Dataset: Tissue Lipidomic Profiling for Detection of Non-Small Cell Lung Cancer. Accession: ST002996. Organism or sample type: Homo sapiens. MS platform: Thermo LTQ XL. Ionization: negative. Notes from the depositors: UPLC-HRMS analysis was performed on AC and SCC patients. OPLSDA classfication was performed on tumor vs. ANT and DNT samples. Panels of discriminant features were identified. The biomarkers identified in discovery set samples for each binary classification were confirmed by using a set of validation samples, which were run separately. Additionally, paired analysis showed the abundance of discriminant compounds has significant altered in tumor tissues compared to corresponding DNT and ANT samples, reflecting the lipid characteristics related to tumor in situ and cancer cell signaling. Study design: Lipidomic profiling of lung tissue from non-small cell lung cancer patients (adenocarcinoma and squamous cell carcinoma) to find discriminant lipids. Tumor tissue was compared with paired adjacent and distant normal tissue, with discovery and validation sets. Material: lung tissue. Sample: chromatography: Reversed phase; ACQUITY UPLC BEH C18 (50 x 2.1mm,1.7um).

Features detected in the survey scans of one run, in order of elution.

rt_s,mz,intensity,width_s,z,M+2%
340,185.0347,7.0e4,19,-,-
342,290.0688,3.5e5,37,1,-
342,808.5512,2.6e5,10,1,-
342,815.4884,1.5e5,11,1,-
342,132.0554,1.2e5,32,-,-
342,318.7373,1.1e5,25,-,-
342,169.0860,1.0e5,30,-,-
342,666.0600,1.0e5,23,-,-
342,215.8371,8.9e4,23,-,-
342,187.0140,8.1e4,16,-,-
342,958.6041,8.0e4,8,-,-
342,301.0849,7.5e4,17,-,-
342,255.8437,7.4e4,17,-,-
342,160.9982,6.8e4,13,-,-
342,163.0503,6.8e4,29,-,-
342,163.9980,6.1e4,17,-,-
342,700.9084,5.6e4,9,-,-
344,1089.6312,3.2e5,12,1,-
344,929.5924,2.3e5,16,1,-
344,316.7392,2.0e5,26,-,-
344,945.5343,1.6e5,11,1,-
344,144.0555,1.6e5,30,-,-
344,156.0556,1.5e5,40,-,-
344,123.9007,1.4e5,32,-,-
344,163.9071,1.1e5,28,-,-
344,871.4451,1.0e5,9,-,-
344,193.0510,8.2e4,17,-,-
344,924.3912,8.1e4,13,-,-
344,179.8593,7.8e4,22,-,-
344,173.0810,7.6e4,34,-,-
344,186.0664,7.5e4,20,-,-
344,847.4420,6.9e4,6,-,-
344,943.4016,6.3e4,6,-,-
344,238.0367,6.1e4,18,-,-
344,191.0454,6.0e4,12,-,-
344,202.0251,5.6e4,10,-,-
345,876.5766,5.6e5,15,1,-
345,1113.6352,5.0e5,10,1,23
345,814.5623,2.4e5,15,-,-
345,902.5947,1.6e5,10,1,-
345,145.0395,1.0e5,30,-,-
345,937.5799,7.9e4,12,-,-
345,948.4024,7.1e4,5,-,-
345,166.0136,7.0e4,11,-,-
345,196.9834,6.9e4,30,-,-
345,118.0285,6.4e4,12,-,-
345,164.0456,6.3e4,20,-,-
346,226.8008,3.4e5,32,-,-
346,636.3861,2.0e5,4,-,-
346,195.0304,8.8e4,28,-,-
346,159.0662,8.3e4,21,-,-
346,247.9211,6.5e4,7,-,-
348,107.0237,2.6e5,41,-,-
348,836.5818,2.6e5,20,1,-
348,260.0581,8.5e4,15,-,-
348,125.8986,6.0e4,12,-,-
349,163.0251,3.8e5,40,-,-
349,117.0194,9.7e4,32,-,-
349,183.0665,8.7e4,23,-,-
349,149.0345,7.9e4,25,-,-
350,295.0646,6.4e5,9,-,-
350,158.0812,1.0e5,37,-,-
350,152.0342,8.5e4,20,-,-
350,294.1791,7.1e4,8,-,-
351,544.4500,5.1e5,9,1,46
351,235.0624,2.4e5,5,-,-
351,794.5597,1.4e5,7,-,-
351,212.0458,1.0e5,33,-,-
352,1068.6692,3.9e5,19,1,-
352,144.0443,9.3e4,34,-,-
353,142.0497,9.2e4,30,-,-
353,134.0459,7.1e4,9,-,-
356,773.6093,5.7e5,12,-,-
356,766.5030,3.7e5,9,1,-
356,810.5665,2.1e5,24,-,-
356,508.4730,8.9e4,10,-,-
356,269.2122,8.4e4,28,-,-
356,281.2485,8.2e4,11,-,-
357,737.5379,4.4e5,21,1,33
357,186.8929,2.4e5,16,-,-
357,765.5595,1.8e5,17,-,-
357,187.1437,1.3e5,20,-,-
357,229.0249,8.9e4,15,-,-
359,791.5928,3.5e5,13,1,-
359,818.5178,1.1e5,12,-,-
360,707.4867,4.5e5,16,1,-
360,679.5662,2.3e5,21,-,-
360,811.5696,8.9e4,9,-,-
360,116.0339,8.5e4,13,-,-
361,843.5408,5.7e5,13,1,25
361,747.4484,1.4e5,20,1,-
362,782.5347,6.3e5,21,1,17
362,712.4919,4.0e5,15,1,-
362,897.5507,1.7e5,8,-,-
362,820.5741,1.5e5,10,-,-
362,186.8810,9.1e4,15,-,-
362,181.0766,7.8e4,9,-,-
363,193.3849,2.1e5,20,-,-
363,690.5093,1.8e5,22,-,-
363,662.4025,1.3e5,14,-,-
